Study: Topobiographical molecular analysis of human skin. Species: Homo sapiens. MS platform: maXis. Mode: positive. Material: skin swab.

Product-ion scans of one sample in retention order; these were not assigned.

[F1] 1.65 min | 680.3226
```
[669.3124,4]
[644.4419,4]
[582.3976,3]
[499.1371,3]
[482.5711,3]
[384.9550,3]
[380.4355,4]
[369.1315,3]
[368.1886,3]
[367.1448,3]
[366.1388,22]
[365.1350,100]
[364.8733,3]
[357.2121,3]
[338.1060,18]
[337.1050,48]
[246.9740,4]
[231.0997,3]
```

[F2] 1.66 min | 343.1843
```
[341.1378,4]
[305.2171,4]
[277.1148,5]
[270.1035,4]
[269.0981,4]
[266.0994,5]
[211.1487,4]
[211.0938,4]
[181.0413,5]
[179.0006,4]
[178.0708,6]
[165.0818,3]
[164.0780,21]
[163.0753,100]
[145.0689,5]
[125.0524,5]
[106.0386,11]
[105.0333,53]
[104.9593,5]
```

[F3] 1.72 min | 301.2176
```
[294.1552,20]
[292.1778,18]
[285.1535,15]
[283.2213,15]
[272.0643,18]
[271.0978,22]
[263.2692,14]
[263.0255,13]
[258.2440,13]
[243.0541,15]
[240.2374,27]
[229.1388,15]
[228.1262,17]
[219.1005,18]
[218.9946,14]
[216.1295,15]
[213.7801,18]
[183.1097,17]
[171.1142,92]
[160.9885,14]
[159.0093,14]
[146.9765,15]
[144.1150,15]
[143.1171,100]
[132.0990,15]
[130.0165,20]
[121.0372,28]
[100.0601,15]
```

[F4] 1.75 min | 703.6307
```
[700.2823,11]
[654.2703,9]
[634.6874,8]
[621.2902,7]
[587.2969,9]
[584.6210,11]
[566.2646,9]
[561.7507,7]
[553.5720,10]
[544.2281,7]
[529.1213,9]
[503.7493,7]
[497.7254,7]
[459.2916,9]
[446.9468,7]
[435.9565,7]
[366.1355,10]
[365.1341,100]
[365.0175,7]
[360.1852,13]
[321.1615,9]
[316.0265,7]
[310.0431,7]
[298.1758,9]
[263.1433,8]
[235.0149,10]
[163.0749,16]
[130.0527,7]
```

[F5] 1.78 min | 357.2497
```
[355.2821,16]
[337.3003,10]
[321.1153,11]
[291.1015,8]
[285.0646,8]
[277.1016,9]
[273.0655,11]
[271.0814,10]
[268.1618,12]
[267.1253,8]
[264.1118,10]
[253.0190,9]
[245.1621,9]
[240.1694,7]
[221.1151,9]
[203.1297,7]
[197.0512,8]
[181.1055,8]
[172.1097,9]
[169.1207,9]
[164.0834,8]
[163.0752,100]
[155.0753,8]
[151.0073,11]
[150.0609,9]
[142.0318,11]
[129.1067,10]
[105.0339,28]
```

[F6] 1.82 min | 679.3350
```
[664.2399,2]
[634.8226,3]
[622.6389,3]
[609.8610,2]
[597.7842,2]
[553.5439,2]
[547.0378,3]
[537.0489,2]
[514.7368,3]
[511.6201,2]
[508.2593,2]
[472.2538,3]
[375.1028,2]
[371.0131,2]
[367.1444,3]
[366.1399,27]
[365.2264,2]
[365.1352,100]
[364.2126,2]
[339.1058,2]
[338.1075,10]
[337.1048,50]
[335.0582,2]
[270.1067,2]
[163.0788,3]
[157.0622,2]
[126.0571,2]
[110.0733,2]
```

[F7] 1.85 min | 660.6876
```
[658.5036,48]
[657.8022,82]
[656.7955,50]
[655.2923,64]
[654.9502,52]
[654.6204,86]
[653.2514,91]
[646.0986,45]
[641.7799,45]
[636.2565,68]
[635.2411,86]
[632.2759,59]
[599.2959,71]
[591.9076,45]
[492.7359,100]
[489.1491,45]
[463.1903,73]
[437.9974,45]
[430.7213,46]
[422.6555,46]
[403.1719,45]
[392.1688,57]
[319.1944,46]
[269.1275,46]
[243.1087,93]
[210.0879,62]
[110.0674,46]
```

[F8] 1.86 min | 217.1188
```
[195.9420,6]
[195.0499,5]
[181.0855,5]
[177.0403,5]
[176.9345,5]
[174.9672,5]
[173.1180,6]
[160.9885,5]
[156.0623,5]
[155.0763,10]
[145.0846,18]
[145.0674,18]
[144.0811,100]
[143.0735,17]
[137.0996,5]
[131.9003,5]
[130.0672,8]
[127.0547,6]
[120.0804,5]
[117.0023,6]
[115.0549,6]
[114.9789,5]
[110.1049,7]
[109.0228,5]
[105.0350,5]
[103.0554,5]
[102.0467,6]
[91.0526,5]
```

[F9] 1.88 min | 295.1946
```
[293.1461,8]
[278.1383,12]
[278.1007,22]
[258.1936,7]
[249.1591,11]
[249.0969,8]
[239.2460,11]
[235.0820,7]
[232.0999,25]
[186.0891,9]
[180.8968,9]
[174.0085,9]
[167.0855,14]
[166.0851,100]
[163.0738,7]
[153.0847,9]
[148.0558,8]
[143.1166,7]
[136.0741,52]
[130.0505,14]
[120.1087,8]
[120.0811,56]
[120.0588,7]
[119.0445,12]
[116.0644,9]
[105.0713,8]
[102.0487,8]
[91.0554,8]
```

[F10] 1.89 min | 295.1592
```
[293.1747,4]
[279.0999,5]
[278.1023,19]
[277.1102,4]
[258.7465,4]
[249.1550,6]
[233.1077,6]
[232.0966,21]
[194.0844,4]
[186.0937,10]
[167.0888,24]
[166.0854,100]
[165.0268,4]
[160.9884,4]
[156.0721,4]
[149.0592,6]
[149.0250,4]
[148.0751,7]
[137.0853,4]
[136.0755,29]
[132.1035,6]
[130.0490,11]
[128.0470,4]
[121.0856,10]
[121.0659,4]
[120.0803,56]
[103.0544,6]
[93.0688,5]
```

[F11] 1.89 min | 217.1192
```
[215.0958,6]
[204.9829,6]
[188.9258,5]
[187.0286,6]
[181.9974,6]
[181.0866,4]
[178.0893,4]
[171.0944,7]
[169.0455,4]
[162.1053,5]
[159.0894,9]
[158.9565,5]
[151.0780,5]
[147.0342,5]
[145.0829,5]
[144.9610,5]
[144.8653,5]
[144.0802,100]
[143.0694,10]
[142.0659,6]
[132.0852,6]
[130.0632,8]
[128.0501,6]
[127.0516,4]
[115.0534,5]
[106.0395,4]
[105.0329,11]
[91.0525,5]
```

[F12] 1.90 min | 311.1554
```
[309.0600,7]
[295.1724,7]
[295.1139,11]
[294.1146,13]
[293.1139,100]
[292.3067,6]
[290.1725,8]
[286.0588,6]
[274.1801,6]
[271.2580,9]
[263.8209,6]
[254.1490,6]
[253.0504,7]
[251.0587,6]
[242.1392,6]
[209.0305,6]
[196.1534,6]
[195.1078,6]
[159.1195,7]
[155.1098,6]
[131.0795,7]
[127.0770,5]
[126.0905,7]
[121.0392,16]
[109.9004,8]
[109.0633,9]
[99.0523,6]
[93.0400,6]
```

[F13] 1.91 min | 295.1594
```
[293.1161,3]
[279.1045,12]
[278.1007,25]
[269.0655,3]
[259.0730,3]
[257.9829,4]
[257.2480,7]
[257.0003,3]
[252.9968,3]
[249.1224,4]
[234.1016,5]
[232.0964,14]
[211.0620,3]
[187.0930,3]
[186.0926,9]
[179.0086,3]
[170.0942,3]
[168.0898,3]
[167.0878,14]
[166.0863,100]
[161.0289,3]
[149.0584,9]
[130.0509,15]
[121.0826,5]
[120.0799,67]
[105.0326,3]
[103.0539,10]
[102.0493,3]
```

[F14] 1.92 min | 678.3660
```
[676.6260,3]
[636.2833,4]
[592.3381,3]
[584.1407,3]
[579.1109,3]
[572.2703,3]
[567.2351,4]
[450.1766,3]
[417.6876,3]
[393.1509,3]
[392.1542,3]
[375.1953,3]
[367.1407,6]
[366.1406,33]
[365.1362,100]
[363.1208,3]
[338.1082,13]
[337.1045,61]
[329.1057,4]
[263.0821,3]
[261.1122,3]
[253.0995,3]
[243.0971,3]
[225.1075,3]
[149.0664,3]
[131.0796,7]
[129.1067,3]
[129.0683,3]
```

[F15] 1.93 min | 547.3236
```
[545.3148,23]
[545.2614,20]
[544.8824,17]
[544.3164,17]
[538.7608,29]
[522.9291,16]
[369.6932,16]
[369.1696,19]
[365.1446,16]
[338.1057,20]
[337.1046,100]
[285.1585,22]
[276.1344,22]
[251.1052,23]
[240.1314,17]
[233.0823,33]
[231.1204,19]
[223.1077,22]
[216.1335,28]
[211.1083,26]
[201.1244,16]
[198.1227,26]
[171.0732,19]
[156.0779,66]
[147.1139,26]
[129.0990,37]
[115.0879,20]
[110.0729,25]
```

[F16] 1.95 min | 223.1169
```
[208.1030,66]
[207.1405,53]
[207.0959,100]
[199.1161,61]
[197.0399,63]
[191.0688,63]
[188.9395,53]
[182.9885,55]
[180.0714,61]
[161.1068,89]
[159.9557,66]
[151.1049,53]
[149.0711,66]
[149.0250,68]
[143.9550,55]
[143.0904,53]
[142.0838,66]
[141.9582,61]
[141.0902,63]
[138.0906,68]
[135.1140,50]
[129.1021,71]
[127.0882,63]
[119.0585,63]
[116.0686,50]
[107.0821,58]
[105.0315,58]
[97.9689,58]
```

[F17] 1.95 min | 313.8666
```
[312.3016,6]
[312.2559,8]
[308.1624,5]
[295.2236,5]
[294.8325,7]
[293.1026,6]
[270.1686,5]
[263.1517,9]
[261.2566,5]
[227.1782,5]
[217.1242,5]
[216.1201,9]
[215.1046,5]
[205.0967,6]
[198.0794,5]
[192.1228,6]
[181.1087,6]
[176.0917,6]
[150.0648,21]
[149.0591,100]
[130.9634,5]
[129.1005,5]
[129.0647,5]
[123.1145,5]
[110.0716,5]
[105.0342,15]
[102.0727,5]
[101.0749,7]
```

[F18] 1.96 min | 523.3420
```
[520.3088,31]
[517.7587,27]
[512.6502,29]
[510.5591,32]
[509.6027,32]
[501.6540,27]
[498.4906,29]
[497.9914,29]
[491.7288,32]
[476.5146,39]
[456.1990,34]
[426.7113,27]
[423.1498,34]
[408.2244,37]
[346.1794,29]
[313.1516,35]
[311.0555,27]
[299.1377,30]
[279.0807,31]
[264.0276,31]
[227.1691,27]
[226.1517,100]
[202.0954,41]
[189.0789,31]
[129.1037,94]
[117.0646,26]
[115.0555,31]
[91.0563,30]
```

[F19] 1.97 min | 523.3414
```
[520.7262,19]
[513.8981,21]
[507.9941,20]
[451.7343,20]
[441.7165,18]
[409.2744,20]
[408.2255,32]
[404.2022,19]
[392.1815,20]
[379.1993,18]
[341.2209,41]
[339.1026,19]
[337.1149,45]
[322.1384,20]
[321.0973,19]
[321.0154,19]
[294.1247,22]
[291.0810,25]
[287.1292,18]
[233.1017,20]
[229.1241,19]
[226.1544,95]
[220.9760,18]
[155.0818,29]
[151.0439,21]
[142.0957,23]
[130.1071,24]
[129.1016,100]
```

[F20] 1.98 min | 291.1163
```
[289.1284,9]
[273.0762,7]
[249.0741,5]
[219.1475,3]
[207.0634,19]
[195.0302,3]
[192.0403,3]
[182.0565,2]
[179.0737,4]
[167.0585,2]
[166.0599,2]
[165.0546,22]
[163.0386,4]
[158.0630,2]
[153.0526,4]
[151.0372,6]
[148.0491,6]
[147.0752,3]
[147.0450,17]
[140.0426,9]
[139.0396,100]
[124.0447,4]
[123.0433,47]
[120.0520,2]
[119.0496,4]
[115.0549,6]
[111.0456,6]
[109.0663,2]
```

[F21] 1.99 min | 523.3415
```
[520.7172,20]
[515.5853,16]
[513.2403,17]
[507.5046,18]
[426.2340,23]
[419.2370,15]
[385.2123,18]
[384.4518,20]
[378.6885,23]
[365.1310,17]
[338.6927,15]
[337.1072,27]
[328.1433,18]
[303.0888,15]
[297.1570,22]
[291.0907,16]
[280.1224,18]
[264.1634,17]
[262.1734,15]
[253.1422,15]
[226.1548,39]
[213.0916,18]
[193.0859,17]
[145.0592,16]
[142.0815,15]
[130.1026,17]
[129.1022,100]
[110.0735,15]
```

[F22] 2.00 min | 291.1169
```
[273.0757,7]
[249.0770,5]
[207.0652,12]
[181.0488,3]
[169.0488,5]
[165.0553,23]
[163.0386,2]
[161.0589,2]
[151.0389,3]
[147.0434,12]
[140.0434,8]
[139.0394,100]
[124.0466,3]
[123.0443,41]
[115.0541,3]
[111.0443,4]
```

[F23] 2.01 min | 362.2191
```
[360.2252,15]
[355.2119,9]
[345.1552,17]
[345.1225,10]
[342.2108,8]
[287.1292,9]
[277.1676,9]
[275.1226,8]
[271.1369,11]
[261.1603,9]
[243.0945,11]
[229.0820,9]
[228.0961,9]
[207.0662,8]
[193.0997,9]
[187.0613,9]
[175.1196,8]
[170.0838,9]
[164.0799,18]
[163.0752,100]
[155.0851,9]
[148.0340,9]
[140.0790,10]
[130.0663,8]
[118.0649,18]
[106.0354,11]
[105.0324,54]
[96.9738,10]
```

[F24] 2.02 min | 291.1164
```
[273.0752,8]
[249.0755,4]
[207.0663,13]
[181.0493,3]
[169.0521,3]
[166.0588,4]
[165.0552,18]
[163.0417,4]
[151.0384,5]
[147.0441,14]
[140.0412,6]
[139.0393,100]
[124.0481,3]
[123.0439,50]
[119.0486,4]
[111.0429,2]
```

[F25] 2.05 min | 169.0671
```
[159.0092,8]
[155.0331,7]
[154.0222,8]
[153.0762,7]
[153.0491,7]
[149.0444,7]
[147.0511,8]
[145.0113,7]
[144.1005,8]
[143.0595,7]
[142.0570,27]
[141.0548,100]
[130.1569,6]
[130.0617,6]
[127.0321,10]
[126.0306,11]
[125.0610,11]
[123.0417,6]
[115.0534,6]
[112.0745,6]
[111.0431,6]
[111.0082,17]
[109.0662,8]
[109.0261,18]
[108.0181,6]
[107.0840,6]
[98.0346,8]
[94.0341,6]
```

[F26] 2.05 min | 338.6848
```
[337.1049,100]
[337.0517,2]
[328.1971,2]
[169.0491,2]
[136.0775,4]
[91.0525,3]
```

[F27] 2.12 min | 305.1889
```
[303.1121,2]
[286.9977,2]
[274.1136,7]
[273.1120,3]
[272.1768,2]
[241.0849,3]
[227.1031,2]
[213.0943,3]
[208.0600,3]
[198.0654,2]
[187.0625,2]
[181.0633,2]
[175.1327,2]
[164.0424,2]
[155.0603,3]
[155.0306,2]
[153.0677,3]
[152.0604,4]
[149.0637,3]
[143.0833,2]
[139.0607,6]
[138.0634,9]
[137.0598,100]
[125.0212,3]
[124.0427,2]
[123.0400,4]
[122.0362,12]
[94.0413,7]
```

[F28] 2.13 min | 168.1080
```
[166.0817,7]
[166.0398,8]
[159.0819,10]
[152.0424,7]
[151.1196,7]
[150.8899,8]
[150.1208,16]
[149.1165,100]
[147.0352,7]
[145.9874,9]
[144.9610,7]
[141.0955,8]
[134.0392,7]
[132.1116,7]
[131.1061,24]
[129.0275,7]
[124.0538,9]
[123.0814,8]
[121.0999,7]
[117.0897,20]
[111.0058,8]
[105.0325,8]
[103.0472,8]
```

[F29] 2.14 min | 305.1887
```
[303.2919,6]
[287.2873,6]
[285.1032,9]
[274.1240,10]
[273.1024,7]
[270.1587,6]
[204.0558,5]
[193.0832,5]
[183.0987,5]
[181.0614,8]
[171.0965,5]
[162.0571,5]
[153.0719,7]
[150.0703,6]
[143.1210,6]
[138.0619,9]
[137.0602,100]
[129.1011,9]
[129.0523,6]
[123.0482,6]
[122.0346,17]
[119.0454,5]
[110.0714,5]
[108.0532,5]
[105.0325,5]
[103.1319,6]
[101.1088,5]
[94.0419,5]
```

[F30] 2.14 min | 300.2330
```
[285.1743,10]
[283.1739,12]
[273.1122,16]
[273.0782,6]
[255.0752,5]
[253.0862,7]
[241.0759,5]
[239.1487,5]
[197.1276,7]
[182.0782,5]
[181.0641,7]
[180.0873,5]
[177.1124,7]
[177.0083,5]
[169.0651,5]
[165.0713,7]
[157.1338,15]
[154.0920,5]
[153.0662,5]
[152.0631,5]
[149.0589,8]
[146.0353,5]
[137.0602,100]
[134.0920,5]
[133.0840,6]
[128.0604,5]
[122.0364,19]
[94.0415,9]
```

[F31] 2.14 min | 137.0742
```
[135.1139,51]
[135.0783,49]
[123.0427,32]
[122.0355,100]
[121.0347,54]
[113.0511,76]
[112.0463,76]
[103.0401,66]
[95.0412,73]
[94.0438,41]
```

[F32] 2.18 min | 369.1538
```
[367.1422,37]
[366.1385,100]
[358.1142,27]
[337.0590,30]
[280.1112,28]
[275.1093,26]
[263.0497,26]
[261.2052,35]
[259.0888,24]
[221.1238,27]
[220.1168,31]
[217.0334,24]
[199.0853,27]
[190.0972,26]
[186.0778,24]
[183.1230,34]
[175.1301,28]
[163.0636,27]
[162.0977,24]
[149.1002,27]
[142.1194,31]
[136.0756,30]
[129.0885,28]
[121.0693,33]
[121.0408,24]
[119.0347,24]
[110.9744,29]
[96.0148,24]
```

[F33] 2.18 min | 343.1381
```
[341.1838,11]
[341.1529,8]
[325.1842,5]
[325.0916,5]
[306.0997,5]
[249.0654,5]
[237.0489,5]
[236.1775,5]
[185.0795,17]
[184.0740,5]
[181.0497,13]
[177.1222,5]
[171.0980,5]
[165.0826,6]
[164.0772,13]
[163.0757,100]
[153.0558,9]
[140.0530,5]
[139.0525,5]
[139.0352,8]
[135.0470,5]
[127.0411,5]
[125.0512,5]
[122.9998,5]
[120.0607,5]
[106.0405,6]
[105.0327,32]
[96.0129,5]
```

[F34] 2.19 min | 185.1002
```
[183.0979,5]
[181.1294,3]
[171.0599,5]
[170.0570,13]
[169.0894,4]
[165.0890,5]
[159.9690,4]
[155.0671,5]
[154.0608,51]
[153.0545,100]
[142.0956,4]
[141.0914,14]
[139.0391,6]
[138.0228,3]
[137.1366,4]
[134.0391,3]
[127.0366,5]
[125.0593,30]
[124.0471,3]
[123.0791,6]
[121.1020,3]
[111.0429,9]
[110.0359,11]
[109.0275,4]
[107.0148,4]
[95.0490,5]
[95.0134,6]
[94.0418,8]
```

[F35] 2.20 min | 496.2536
```
[493.1553,9]
[448.9115,6]
[430.1309,6]
[426.1487,7]
[406.1189,6]
[378.1042,6]
[347.1354,13]
[337.1021,8]
[312.1258,7]
[281.0997,34]
[263.0970,14]
[241.1395,8]
[227.0913,6]
[221.0778,8]
[191.0644,6]
[186.0811,22]
[185.0805,100]
[170.0552,15]
[169.0470,6]
[165.0549,6]
[156.0795,6]
[154.0600,14]
[153.0527,16]
[143.0475,6]
[132.1172,6]
[127.0433,6]
[125.0598,11]
[95.0161,6]
```

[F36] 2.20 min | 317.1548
```
[315.0974,6]
[314.1417,7]
[282.1045,6]
[281.1011,22]
[275.1916,6]
[270.1065,6]
[264.0986,6]
[263.0917,10]
[254.1965,6]
[235.0971,6]
[224.0781,7]
[209.0822,6]
[197.0817,7]
[195.0540,6]
[171.0975,15]
[167.0352,8]
[164.0067,6]
[162.0268,7]
[159.1074,17]
[159.0894,6]
[150.0637,27]
[149.0597,100]
[146.0594,6]
[146.0426,6]
[136.0747,6]
[129.0972,6]
[106.0374,9]
[105.0323,41]
```

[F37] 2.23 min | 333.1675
```
[317.1116,6]
[316.1244,4]
[315.1175,7]
[303.1218,13]
[297.1555,5]
[284.0965,6]
[271.1031,12]
[243.0986,6]
[205.0968,21]
[189.0725,12]
[188.0704,49]
[170.0604,7]
[169.0763,5]
[168.0724,20]
[167.0698,100]
[159.0915,7]
[150.0650,14]
[149.0602,80]
[146.0598,5]
[143.0751,5]
[138.0609,5]
[137.0599,68]
[132.0796,5]
[123.0449,11]
[122.0374,15]
[118.0655,5]
[117.0563,5]
[105.0335,20]
```

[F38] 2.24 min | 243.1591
```
[241.1440,3]
[227.1098,4]
[227.0763,3]
[226.1335,4]
[210.0551,4]
[207.0972,3]
[204.1327,3]
[203.0434,3]
[201.1892,3]
[199.1376,4]
[198.1315,15]
[197.1274,100]
[191.0716,3]
[187.0477,3]
[183.0558,3]
[176.0786,4]
[169.1329,5]
[148.9935,3]
[147.0173,3]
[133.1035,3]
[132.1017,30]
[130.0701,3]
[129.0993,3]
[129.0639,7]
[114.0937,3]
[109.0642,3]
[105.0754,3]
[95.0840,3]
```

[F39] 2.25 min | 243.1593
```
[241.1435,2]
[226.2023,2]
[226.1246,2]
[225.1256,4]
[209.1197,3]
[199.1359,2]
[198.1311,13]
[197.1289,100]
[191.1102,2]
[185.0734,2]
[169.1375,3]
[141.0658,4]
[133.1043,4]
[132.1021,55]
[129.0647,20]
[120.0804,4]
[105.0734,2]
[105.0316,2]
```

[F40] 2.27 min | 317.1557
```
[282.1046,7]
[281.1022,10]
[263.0904,29]
[251.0929,23]
[235.0962,6]
[231.0664,6]
[228.0938,7]
[227.0909,27]
[223.1038,6]
[221.0814,12]
[219.1018,10]
[210.0824,10]
[209.0809,58]
[203.0678,6]
[198.0815,6]
[197.0809,47]
[195.0629,12]
[194.0580,32]
[185.0817,11]
[173.1322,5]
[167.0715,20]
[163.0380,6]
[150.0629,28]
[149.0601,100]
[139.0831,6]
[129.1014,5]
[115.0400,5]
[105.0342,18]
```

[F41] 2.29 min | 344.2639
```
[333.6818,4]
[329.2084,3]
[328.2030,14]
[327.2007,100]
[311.1237,4]
[283.1723,6]
[275.1028,2]
[247.1279,4]
[239.1489,9]
[224.0545,2]
[221.1372,8]
[196.0227,2]
[195.1190,3]
[187.1068,4]
[181.0493,3]
[178.1151,7]
[177.1113,26]
[164.0806,7]
[163.0750,39]
[151.0893,2]
[137.0582,2]
[134.0897,3]
[133.0855,43]
[132.0995,2]
[127.0905,2]
[110.0717,4]
[106.0338,3]
[105.0331,14]
```

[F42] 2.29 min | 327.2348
```
[325.1490,18]
[307.1279,11]
[284.1708,9]
[283.1755,12]
[272.1200,6]
[264.1699,6]
[247.0927,7]
[241.1534,6]
[239.1541,13]
[223.0973,6]
[221.1374,11]
[219.1976,7]
[219.0239,6]
[218.0423,6]
[195.1214,6]
[195.0968,8]
[193.0832,13]
[177.1116,59]
[156.0995,7]
[151.0973,8]
[150.0608,7]
[136.9296,7]
[136.0957,6]
[134.0874,17]
[133.0857,100]
[130.0527,6]
[120.0804,10]
[89.0625,8]
```

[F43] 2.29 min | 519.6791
```
[517.2367,67]
[514.2814,57]
[511.2605,55]
[490.7376,59]
[485.2801,75]
[484.0615,53]
[477.4007,53]
[443.2738,51]
[418.1996,49]
[414.2197,49]
[408.0809,49]
[401.6642,51]
[371.6913,53]
[370.0564,49]
[365.1332,57]
[299.1963,53]
[257.1031,51]
[252.1689,65]
[243.1446,53]
[226.1315,51]
[213.0887,49]
[209.0794,76]
[195.1023,65]
[186.1227,57]
[181.0546,71]
[143.1161,49]
[137.0576,53]
[129.1018,100]
```

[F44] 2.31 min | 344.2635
```
[328.2039,26]
[327.2008,100]
[283.1723,11]
[274.0880,6]
[264.1731,7]
[240.0924,4]
[239.1464,10]
[222.1428,8]
[221.1374,10]
[215.0993,5]
[211.0995,4]
[187.1070,13]
[183.1239,5]
[178.1281,6]
[177.1117,31]
[175.1196,4]
[171.1121,6]
[169.0249,4]
[165.0838,9]
[164.0785,10]
[163.0753,92]
[160.1570,4]
[150.0681,5]
[133.0848,40]
[121.0277,4]
[106.0362,8]
[105.0334,37]
[91.0563,4]
```

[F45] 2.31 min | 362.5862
```
[360.2199,12]
[345.1691,14]
[344.1656,11]
[343.1517,22]
[323.0884,10]
[305.1573,22]
[285.1047,10]
[271.0813,8]
[242.1949,8]
[239.0769,10]
[235.0911,8]
[230.1214,9]
[229.1192,9]
[216.0096,12]
[187.1293,10]
[179.0032,11]
[171.1147,13]
[165.0831,10]
[164.0788,10]
[163.0749,100]
[151.0365,10]
[143.1195,23]
[142.8622,9]
[139.0888,9]
[120.9709,9]
[109.0289,9]
[106.0399,11]
[105.0340,29]
```

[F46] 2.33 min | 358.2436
```
[356.2868,8]
[350.6850,8]
[344.8419,11]
[309.1091,8]
[305.1927,7]
[288.1543,10]
[265.0787,8]
[244.0426,9]
[243.1367,18]
[227.0703,8]
[222.0917,9]
[215.1397,7]
[213.0800,8]
[212.0857,10]
[211.0735,7]
[190.0727,8]
[185.1627,9]
[177.1223,10]
[169.0560,12]
[164.0737,8]
[163.0759,100]
[160.0489,8]
[158.1205,9]
[143.1156,9]
[120.0841,7]
[117.0647,7]
[112.0704,7]
[105.0343,24]
```

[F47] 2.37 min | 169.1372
```
[160.0740,4]
[157.0025,3]
[153.9927,3]
[153.1102,15]
[152.1075,100]
[151.8881,3]
[150.0924,3]
[147.0365,3]
[144.9611,3]
[141.0533,5]
[134.0952,10]
[129.1123,4]
[128.1050,9]
[127.0980,3]
[127.0748,3]
[125.1114,6]
[125.0955,6]
[124.1127,15]
[124.0805,3]
[111.1169,4]
[110.0969,4]
[110.0631,3]
[105.0672,4]
[99.0365,4]
[95.0724,4]
[94.0654,3]
[93.0612,3]
[92.0265,3]
```

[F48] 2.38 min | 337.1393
```
[335.1698,89]
[331.2408,57]
[325.7313,69]
[321.1929,66]
[304.7032,57]
[297.0920,57]
[297.0063,60]
[288.1207,66]
[285.1854,74]
[282.0247,60]
[249.0939,57]
[223.1092,100]
[219.1193,60]
[217.1010,74]
[212.2016,74]
[199.0069,60]
[191.1143,74]
[190.1221,83]
[178.1053,57]
[172.1280,80]
[153.0887,74]
[153.0559,66]
[151.0757,86]
[123.1186,86]
[123.0837,69]
[120.0810,71]
[115.0842,69]
[93.0305,74]
```

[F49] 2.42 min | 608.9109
```
[607.2987,54]
[599.9590,34]
[560.3237,49]
[559.3188,68]
[519.5428,33]
[503.7805,42]
[469.1395,33]
[454.1843,33]
[366.1362,38]
[365.1350,100]
[337.1022,64]
[315.1682,37]
[309.0916,33]
[307.1164,51]
[294.2202,34]
[293.1415,62]
[293.0998,50]
[281.1305,38]
[281.1038,33]
[273.1245,33]
[270.1491,36]
[269.1350,70]
[240.1356,50]
[199.1798,36]
[182.0807,37]
[130.1116,34]
[130.0851,49]
[129.1031,58]
```

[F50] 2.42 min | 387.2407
```
[373.2350,3]
[372.2298,22]
[371.2287,100]
[328.2007,5]
[327.2027,7]
[317.1585,2]
[309.2011,3]
[284.1735,3]
[283.1731,5]
[276.1518,3]
[265.1636,5]
[239.1490,7]
[222.1480,2]
[221.1391,11]
[207.1353,5]
[189.1273,3]
[178.1161,6]
[177.1124,19]
[176.1090,2]
[175.0931,2]
[163.1118,2]
[135.0840,4]
[133.0866,23]
[95.0866,2]
```

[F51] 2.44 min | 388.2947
```
[373.2325,5]
[372.2312,23]
[371.2281,100]
[327.2010,8]
[283.1752,6]
[276.1581,3]
[265.1663,7]
[239.1507,4]
[221.1382,7]
[201.1235,2]
[178.1166,4]
[177.1126,27]
[134.0889,4]
[133.0860,32]
```
